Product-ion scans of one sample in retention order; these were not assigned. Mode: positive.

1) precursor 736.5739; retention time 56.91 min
Strong [above 10% of base peak]	184.0255	185.0130	186.0665
Weak [below 10%]	701.7302	718.7104	719.6932

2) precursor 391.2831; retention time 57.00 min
Strong [above 10% of base peak]	113.0398	148.9254	166.9543	261.0963	279.1924
Weak [below 10%]	373.4413

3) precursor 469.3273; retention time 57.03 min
Strong [above 10% of base peak]	329.1738	330.1728	409.3602	427.3818	451.4180	452.4756
Weak [below 10%]	408.7079	433.4329	450.5053	460.8016

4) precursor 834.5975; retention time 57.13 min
Strong [above 10% of base peak]	183.9890	747.5965	775.6920	791.6199
Weak [below 10%]	371.1929	550.3205	578.2439	651.7995	711.5668	774.8851

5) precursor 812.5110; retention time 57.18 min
Strong [above 10% of base peak]	184.0730	185.0766	812.5156
Weak [below 10%]	146.9817	167.9794	207.9978	349.2112	463.2217	528.2450

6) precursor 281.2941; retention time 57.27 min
Strong [above 10% of base peak]	205.1111	263.2096	264.0892
Weak [below 10%]	97.0119	171.0383	193.1179	231.1392	239.2068	245.2981	253.1286

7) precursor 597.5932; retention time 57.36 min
Strong [above 10% of base peak]	149.0451	221.0849	281.0487	300.0622	300.3109	355.0693	356.0698	416.0380
Weak [below 10%]	222.0843	539.5524

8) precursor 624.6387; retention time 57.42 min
Strong [above 10% of base peak]	537.5785	564.4986	565.6785	568.4740	569.5482	606.7085	607.5783
Weak [below 10%]	567.6832	579.5762	589.7072

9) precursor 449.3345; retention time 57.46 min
Strong [above 10% of base peak]	84.9956	99.0309	141.0555	142.0822	290.1540	291.1076	308.2353	309.2010	389.2944	431.4273

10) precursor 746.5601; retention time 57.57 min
Strong [above 10% of base peak]	183.9968	604.7325	605.6543
Weak [below 10%]	603.6321	703.5693

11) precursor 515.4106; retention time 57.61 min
Strong [above 10% of base peak]	142.9322	329.2394	347.2527

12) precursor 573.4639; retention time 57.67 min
Strong [above 10% of base peak]	299.1991	384.3399	468.4560	475.4503	513.3724	515.5714	554.6076	555.5458	556.5795	557.4297

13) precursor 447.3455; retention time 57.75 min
Strong [above 10% of base peak]	85.0341	99.0297	141.0462	289.1014	307.1686
Weak [below 10%]	148.9543	429.3094	431.2065

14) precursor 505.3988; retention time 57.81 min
Strong [above 10% of base peak]	95.0854	97.1002	109.1009	121.1012	123.1163	125.0000	137.1334	163.0151	369.9367	446.2772

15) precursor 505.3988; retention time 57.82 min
Strong [above 10% of base peak]	446.5486	447.3886	487.5241	488.5244	496.8985
Weak [below 10%]	229.2331	379.4471	393.3927	449.4739	471.1545

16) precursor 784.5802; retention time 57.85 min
Strong [above 10% of base peak]	183.9868	600.6151	601.6225	724.6450	725.6204
Weak [below 10%]	599.6601	723.7965

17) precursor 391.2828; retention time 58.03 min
Strong [above 10% of base peak]	113.0612	149.0032	167.0394	261.2366	279.1663
Weak [below 10%]	373.3585

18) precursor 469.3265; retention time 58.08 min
Strong [above 10% of base peak]	329.2455	330.3279	409.4124	433.4194	450.6571	451.4885	452.5119	460.4290
Weak [below 10%]	129.1275	427.4824

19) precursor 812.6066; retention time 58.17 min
Strong [above 10% of base peak]	184.0730	185.0767
Weak [below 10%]	124.9996	146.9818	186.0775	207.9978

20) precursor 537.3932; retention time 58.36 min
Strong [above 10% of base peak]	281.2946	282.2785	537.3931
Weak [below 10%]	95.0849	149.0444	281.0513	282.0507	299.0616	299.3051	300.0617

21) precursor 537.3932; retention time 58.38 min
Strong [above 10% of base peak]	281.3105	282.3123	299.3282	519.5717	520.3403
Weak [below 10%]	369.2531	477.4216	479.4509	504.1349	521.1514

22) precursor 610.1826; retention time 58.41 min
Strong [above 10% of base peak]	149.0448	221.0842	239.0949	281.0510	283.2629	285.0094	299.0613	355.0695	400.9840	415.0367

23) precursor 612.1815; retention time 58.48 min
Strong [above 10% of base peak]	149.0448	221.0843	223.0808	281.0512	285.0096	355.0701	356.0705	357.0674	402.9822	417.0346

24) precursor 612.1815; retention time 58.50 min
Strong [above 10% of base peak]	355.2458	356.1974	357.1412
Weak [below 10%]	221.1412	281.1306	283.1969	371.1707	372.1893	373.1676	579.2696

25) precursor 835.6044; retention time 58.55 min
Strong [above 10% of base peak]	183.9935	651.6397	776.7882	777.6974
Weak [below 10%]	510.3886	512.3160	550.3575	653.7349	713.5822	818.8002

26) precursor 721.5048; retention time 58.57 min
Strong [above 10% of base peak]	184.0856	553.6033	580.7526	597.8198	606.7346	623.7057	661.7020	663.8492	703.8812	704.7401

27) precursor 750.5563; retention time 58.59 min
Strong [above 10% of base peak]	184.0745	364.3408	390.3228	392.3501	609.7017	625.6539	626.6523	663.5347	707.6205	732.8098

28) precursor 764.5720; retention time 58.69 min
Strong [above 10% of base peak]	184.0543	185.0903	186.1232	404.4374	623.7323	663.6336	664.6473	665.6335	705.6510	746.8111

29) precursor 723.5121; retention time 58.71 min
Strong [above 10% of base peak]	599.5968	625.6588	663.5942	664.5630
Weak [below 10%]	477.5432	577.8347	608.5320	665.2272	705.7490	706.7770

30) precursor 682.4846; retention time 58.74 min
Strong [above 10% of base peak]	283.3412	383.3932	537.5740	577.6964	664.6195	665.6671	674.8434
Weak [below 10%]	419.2719	431.1350	674.1290

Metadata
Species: Papio anubis
MS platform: LTQ Orbitrap Velos (Thermo Scientific)
Preparation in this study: Lipid extraction from fetal left ventricle tissue; nanoACQUITY UPLC HSS T3 reverse-phase column, positive ESI, LTQ Orbitrap Velos, m/z 200-2000.
This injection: material: fetal cardiac tissue
Dataset: MetaboLights MTBLS426 - GNPS Sexual dimorphism in the fetal cardiac response to maternal nutrient restriction.
